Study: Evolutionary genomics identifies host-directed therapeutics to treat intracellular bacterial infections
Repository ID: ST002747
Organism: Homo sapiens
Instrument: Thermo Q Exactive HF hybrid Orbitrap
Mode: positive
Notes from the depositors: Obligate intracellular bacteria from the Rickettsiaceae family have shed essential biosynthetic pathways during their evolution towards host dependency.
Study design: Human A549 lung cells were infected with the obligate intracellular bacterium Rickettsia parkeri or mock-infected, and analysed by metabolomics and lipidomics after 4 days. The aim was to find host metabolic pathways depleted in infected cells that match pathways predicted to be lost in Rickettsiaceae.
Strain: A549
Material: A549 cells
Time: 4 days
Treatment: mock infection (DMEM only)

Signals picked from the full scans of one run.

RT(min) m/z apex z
5.89 1520.1012 2.8e6 1
5.89 855.6587 2.2e6 1
5.89 1466.9092 2.0e6 1
5.89 826.6230 1.8e6 -
5.90 627.5349 1.1e7 1
5.90 767.3318 2.7e6 -
5.90 657.5820 2.4e6 -
5.90 764.5593 2.3e6 -
5.90 769.7621 2.2e6 -
5.90 768.1635 1.9e6 -
5.91 1462.1525 5.4e6 1
5.91 1562.1141 3.0e6 1
5.91 769.4751 2.4e6 -
5.91 917.6111 2.4e6 -
5.91 1567.2236 3.6e6 1
5.92 795.5725 8.2e6 -
5.92 603.5348 7.3e6 1
5.92 1564.1697 5.7e6 1
5.92 1571.2140 2.2e6 -
5.92 1497.1091 2.0e6 -
5.93 1438.1485 3.2e6 -
5.93 1566.2122 4.0e6 -
5.93 744.2285 2.1e6 -
5.93 745.7438 1.8e6 -
5.93 354.2847 1.6e6 -
5.94 1506.1824 6.4e6 -
5.94 1519.1926 5.7e6 -
5.94 744.9463 1.8e6 -
5.94 745.5308 1.6e6 -
5.94 813.5739 1.5e6 -
5.95 1540.2008 1.1e7 -
5.95 720.2321 3.9e6 -
5.95 724.6017 3.7e6 -
5.95 1480.1666 2.2e6 -
5.95 782.5690 1.9e6 -
5.95 624.6407 1.5e6 -
5.96 1545.2037 3.7e6 -
5.96 720.9295 2.9e6 1
5.96 1263.8288 2.7e6 1
5.96 889.6511 1.6e6 -
